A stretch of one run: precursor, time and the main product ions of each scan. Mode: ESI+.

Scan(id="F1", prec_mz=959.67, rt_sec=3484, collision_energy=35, peak_list=[(617.015,261),(926.277,999),(940.268,173)])

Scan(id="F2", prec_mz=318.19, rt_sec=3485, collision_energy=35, peak_list=[(96.991,111),(126.905,41),(137.069,40),(147.046,83),(156.983,388),(165.094,93),(169.072,103),(171.004,37),(182.005,24),(195.068,43),(211.011,73),(215.100,100),(229.269,26),(246.915,56),(254.928,49),(258.200,29),(269.257,65),(273.145,195),(282.736,32),(287.187,109),(301.163,999)])

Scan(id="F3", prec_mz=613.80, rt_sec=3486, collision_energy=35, peak_list=[(330.938,153),(415.462,277),(427.217,96),(439.949,306),(467.337,323),(515.323,107),(531.417,397),(551.525,170),(554.999,620),(559.738,305),(568.320,130),(570.550,390),(581.886,717),(584.461,328),(595.232,243),(596.200,999),(608.730,345)])

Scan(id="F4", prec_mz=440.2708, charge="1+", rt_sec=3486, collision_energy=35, peak_list=[(128.905,95),(156.885,135),(163.124,195),(185.240,124),(204.168,71),(213.209,157),(231.053,169),(241.076,117),(259.207,113),(263.144,258),(355.726,396),(363.420,90),(366.118,86),(382.059,180),(387.100,372),(393.417,184),(396.176,158),(403.811,242),(405.014,393),(410.863,196),(422.304,999),(423.081,928)])

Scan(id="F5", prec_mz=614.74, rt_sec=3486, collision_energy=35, peak_list=[(174.823,215),(217.988,369),(330.986,562),(406.097,619),(443.173,219),(515.225,741),(566.367,999),(597.061,639)])

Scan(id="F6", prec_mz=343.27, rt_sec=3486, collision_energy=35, peak_list=[(108.954,27),(206.757,44),(210.905,21),(292.992,18),(297.237,37),(298.222,14),(301.035,45),(307.284,93),(308.266,17),(322.896,27),(325.313,999),(326.249,43),(333.789,56)])

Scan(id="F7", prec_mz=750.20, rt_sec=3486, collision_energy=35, peak_list=[(304.051,226),(387.159,422),(454.816,255),(479.386,205),(580.736,175),(587.509,201),(654.247,154),(712.141,154),(713.670,145),(714.406,278),(722.142,519),(730.871,999),(731.653,579),(733.204,365)])

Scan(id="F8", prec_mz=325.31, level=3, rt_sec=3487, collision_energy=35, peak_list=[(94.903,108),(107.405,55),(110.849,119),(122.125,121),(123.008,41),(129.041,160),(131.088,64),(137.080,183),(165.205,37),(169.012,184),(173.088,76),(185.171,53),(195.299,81),(199.133,259),(209.154,96),(213.243,51),(229.329,256),(247.385,140),(283.490,67),(284.178,106),(297.015,57),(307.270,999)])

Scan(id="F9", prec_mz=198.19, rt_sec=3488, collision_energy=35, peak_list=[(70.017,60),(72.042,100),(81.059,138),(82.914,615),(85.876,95),(90.872,62),(92.947,146),(94.901,231),(96.987,481),(100.007,100),(107.037,175),(109.141,73),(111.067,121),(114.009,207),(120.892,407),(124.866,353),(135.010,123),(149.831,88),(157.177,89),(163.035,106),(170.214,131),(179.966,999)])

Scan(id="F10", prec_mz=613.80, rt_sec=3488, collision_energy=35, peak_list=[(323.149,139),(415.440,509),(521.084,286),(524.713,558),(567.282,833),(571.611,580),(585.133,416),(594.826,249),(596.090,999)])

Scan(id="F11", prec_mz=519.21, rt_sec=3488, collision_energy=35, peak_list=[(252.313,114),(269.715,327),(279.804,136),(284.240,56),(295.275,63),(428.874,135),(451.410,305),(466.243,210),(487.139,213),(499.738,440),(501.265,999)])

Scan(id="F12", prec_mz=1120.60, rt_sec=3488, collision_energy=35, peak_list=[(384.421,999),(990.145,842)])

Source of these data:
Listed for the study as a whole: food metagenome, blank sample
Acquired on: LTQ-FT (Thermo Fisher Scientific)
Sample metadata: food: Lactic acid bacteria beverages; organism: food metagenome
Title: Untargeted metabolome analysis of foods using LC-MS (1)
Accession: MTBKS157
